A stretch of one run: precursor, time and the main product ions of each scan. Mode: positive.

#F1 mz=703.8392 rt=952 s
390.959 | 48; 407.209 | 38; 419.046 | 52; 449.022 | 53
475.086 | 36; 477.193 | 36; 501.147 | 33; 503.998 | 42
563.298 | 100; 605.428 | 39; 626.491 | 46; 636.316 | 42
672.384 | 37; 702.303 | 32

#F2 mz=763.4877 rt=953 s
283.077 | 18; 299.960 | 13; 313.116 | 14; 481.191 | 22
484.654 | 12; 589.272 | 13; 597.147 | 14; 664.279 | 11
681.432 | 25; 682.053 | 15; 682.388 | 100; 683.352 | 19
744.826 | 26; 761.404 | 15

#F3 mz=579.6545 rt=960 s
214.991 | 29; 226.860 | 69; 227.054 | 44; 325.991 | 39
330.022 | 35; 437.024 | 39; 478.303 | 41; 489.990 | 31
497.777 | 69; 502.054 | 48; 523.210 | 80; 526.365 | 29
535.168 | 100; 561.117 | 42

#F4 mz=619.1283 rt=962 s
294.959 | 10; 429.241 | 15; 457.181 | 64; 458.076 | 18
502.273 | 11; 536.325 | 21; 573.178 | 10; 582.397 | 13
600.242 | 23; 601.397 | 14; 602.419 | 14; 603.347 | 21
617.261 | 100; 617.452 | 63

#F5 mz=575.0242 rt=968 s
260.100 | 21; 268.897 | 22; 276.196 | 34; 280.116 | 20
345.175 | 23; 389.088 | 25; 394.072 | 45; 395.178 | 22
538.393 | 64; 539.371 | 51; 539.623 | 35; 544.448 | 28
556.510 | 75; 573.338 | 100

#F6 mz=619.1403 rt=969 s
342.084 | 14; 406.897 | 12; 436.917 | 29; 443.084 | 12
451.107 | 20; 457.171 | 50; 458.171 | 44; 467.304 | 11
501.303 | 20; 516.741 | 17; 536.993 | 27; 538.586 | 14
601.211 | 14; 617.428 | 100

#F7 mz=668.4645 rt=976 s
256.991 | 22; 315.959 | 27; 411.959 | 38; 581.173 | 50
586.294 | 100; 587.219 | 40; 587.499 | 23; 588.406 | 28
607.428 | 27; 608.303 | 27; 611.303 | 22; 623.199 | 56
651.269 | 37; 666.649 | 22

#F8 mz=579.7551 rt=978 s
196.928 | 23; 226.904 | 100; 242.959 | 18; 253.147 | 20
281.991 | 27; 298.335 | 28; 308.092 | 24; 331.960 | 36
497.022 | 44; 502.243 | 18; 504.053 | 28; 550.209 | 27
561.022 | 17; 563.235 | 23

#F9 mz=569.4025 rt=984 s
239.770 | 23; 283.090 | 39; 311.208 | 38; 312.236 | 44
371.007 | 20; 371.221 | 35; 418.209 | 23; 427.115 | 21
491.241 | 34; 505.086 | 36; 522.275 | 29; 551.503 | 30
553.237 | 51; 567.364 | 100

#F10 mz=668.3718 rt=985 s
258.918 | 54; 463.022 | 57; 501.057 | 61; 579.193 | 54
581.240 | 58; 585.344 | 62; 587.289 | 100; 597.335 | 56
621.097 | 70; 623.093 | 64; 623.366 | 62; 651.582 | 71
666.384 | 94; 666.658 | 56

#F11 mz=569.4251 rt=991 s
188.804 | 22; 282.935 | 22; 287.209 | 26; 301.006 | 32
311.071 | 100; 312.025 | 25; 327.897 | 21; 371.148 | 32
523.197 | 30; 550.243 | 40; 550.842 | 62; 551.378 | 59
552.125 | 29; 552.772 | 21

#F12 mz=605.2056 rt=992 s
212.897 | 16; 311.053 | 15; 405.959 | 12; 420.961 | 15
463.147 | 13; 483.253 | 36; 484.198 | 31; 485.220 | 16
491.116 | 14; 522.931 | 22; 523.210 | 23; 564.929 | 22
586.897 | 14; 603.361 | 100

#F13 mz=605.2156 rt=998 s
236.107 | 49; 295.960 | 42; 346.147 | 31; 393.209 | 42
443.243 | 59; 483.160 | 100; 517.459 | 29; 521.241 | 56
542.178 | 37; 545.272 | 28; 585.356 | 61; 586.209 | 29
603.248 | 68; 603.426 | 32

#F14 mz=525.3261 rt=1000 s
270.024 | 29; 271.221 | 82; 272.303 | 28; 284.107 | 44
298.148 | 41; 299.119 | 27; 327.007 | 77; 339.117 | 25
462.834 | 33; 463.304 | 60; 506.342 | 25; 507.338 | 100
508.866 | 43; 509.186 | 55

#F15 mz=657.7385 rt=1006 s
192.928 | 33; 318.967 | 58; 319.145 | 48; 321.055 | 100
346.959 | 40; 356.272 | 46; 377.034 | 69; 459.024 | 80
588.553 | 43; 613.426 | 39; 638.392 | 43; 638.585 | 35
639.480 | 46; 640.453 | 47

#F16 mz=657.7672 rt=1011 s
318.995 | 83; 319.959 | 44; 374.994 | 100; 416.339 | 44
430.084 | 35; 448.085 | 40; 475.053 | 46; 579.277 | 57
585.678 | 62; 593.178 | 46; 616.683 | 52; 638.336 | 46
638.606 | 39; 640.484 | 72

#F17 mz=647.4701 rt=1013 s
395.022 | 11; 527.249 | 100; 527.379 | 27; 528.303 | 39
534.149 | 8; 565.141 | 22; 565.562 | 7; 566.554 | 8
567.237 | 27; 598.366 | 10; 601.334 | 8; 629.089 | 9
629.704 | 8; 645.489 | 16

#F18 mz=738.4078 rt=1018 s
259.128 | 24; 276.119 | 46; 300.149 | 9; 396.201 | 6
480.171 | 7; 558.424 | 100; 559.463 | 25; 560.500 | 24
561.435 | 12; 576.431 | 20; 577.421 | 17; 718.593 | 6
719.514 | 10; 736.412 | 16

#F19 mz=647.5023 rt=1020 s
348.709 | 5; 400.057 | 5; 527.270 | 100; 528.261 | 31
529.242 | 4; 565.339 | 15; 567.110 | 6; 569.272 | 8
597.366 | 5; 628.419 | 8; 629.148 | 6; 630.419 | 17
631.179 | 7; 645.403 | 4

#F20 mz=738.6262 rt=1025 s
259.129 | 34; 276.116 | 45; 277.093 | 10; 294.156 | 5
300.165 | 11; 396.208 | 10; 558.412 | 100; 559.387 | 40
560.494 | 32; 561.501 | 10; 576.428 | 37; 577.357 | 10
577.579 | 6; 691.394 | 7

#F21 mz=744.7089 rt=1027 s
463.095 | 100; 464.030 | 21; 465.146 | 6; 489.003 | 6
603.488 | 27; 604.429 | 16; 651.210 | 4; 663.394 | 5
664.294 | 6; 675.284 | 4; 697.238 | 5; 698.305 | 4
726.668 | 4; 728.597 | 6

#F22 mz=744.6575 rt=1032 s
225.960 | 8; 295.897 | 7; 463.082 | 100; 464.127 | 20
465.163 | 10; 603.458 | 59; 603.639 | 12; 604.484 | 36
664.485 | 11; 665.433 | 7; 708.334 | 8; 709.086 | 8
720.366 | 8; 726.542 | 21

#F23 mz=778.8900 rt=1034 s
402.085 | 20; 439.959 | 14; 496.130 | 67; 497.092 | 34
524.109 | 14; 598.562 | 23; 616.395 | 39; 617.363 | 15
637.366 | 17; 659.395 | 100; 660.468 | 39; 711.404 | 13
760.608 | 29; 761.468 | 24

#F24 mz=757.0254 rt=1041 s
558.352 | 2; 576.428 | 19; 577.415 | 10; 737.595 | 5
738.552 | 100; 739.524 | 45

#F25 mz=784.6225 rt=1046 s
407.241 | 62; 410.116 | 54; 499.003 | 58; 500.091 | 100
503.199 | 63; 510.971 | 76; 511.111 | 34; 600.303 | 53
641.241 | 46; 720.492 | 52; 737.242 | 44; 739.310 | 35
766.428 | 69; 767.959 | 41

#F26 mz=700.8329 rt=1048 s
410.866 | 4; 463.897 | 4; 646.389 | 4; 646.610 | 6
647.549 | 5; 664.576 | 15; 665.578 | 4; 666.479 | 4
681.523 | 7; 682.565 | 100; 683.555 | 34; 683.903 | 4
684.523 | 7; 684.681 | 4

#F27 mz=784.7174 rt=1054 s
472.960 | 38; 503.241 | 41; 511.148 | 41; 601.462 | 59
611.370 | 45; 685.271 | 29; 691.710 | 59; 709.533 | 37
721.130 | 100; 738.371 | 74; 743.815 | 60; 766.657 | 41
766.994 | 47; 768.397 | 41

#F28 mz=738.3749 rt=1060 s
259.048 | 15; 276.102 | 37; 294.102 | 15; 300.224 | 19
480.046 | 12; 507.401 | 17; 536.085 | 12; 556.421 | 17
558.477 | 100; 575.335 | 25; 576.431 | 29; 604.272 | 14
616.303 | 20; 720.834 | 12

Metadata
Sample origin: Fungi
Mass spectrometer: amaZon X
Preparation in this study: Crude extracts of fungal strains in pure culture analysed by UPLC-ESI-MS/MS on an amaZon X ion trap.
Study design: Crude extracts of many fungal strains isolated from plant root endosphere were profiled by UPLC-ESI-MS/MS for chemotaxonomy. Each run is a different strain in pure culture.
Sample: method: UPLC-ESI-MS/MS, amaZon X; setting: root endosphere isolate; material: crude extract of pure fungal culture
Project: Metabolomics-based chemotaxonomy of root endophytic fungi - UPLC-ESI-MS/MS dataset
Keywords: Endophytes, Fungi
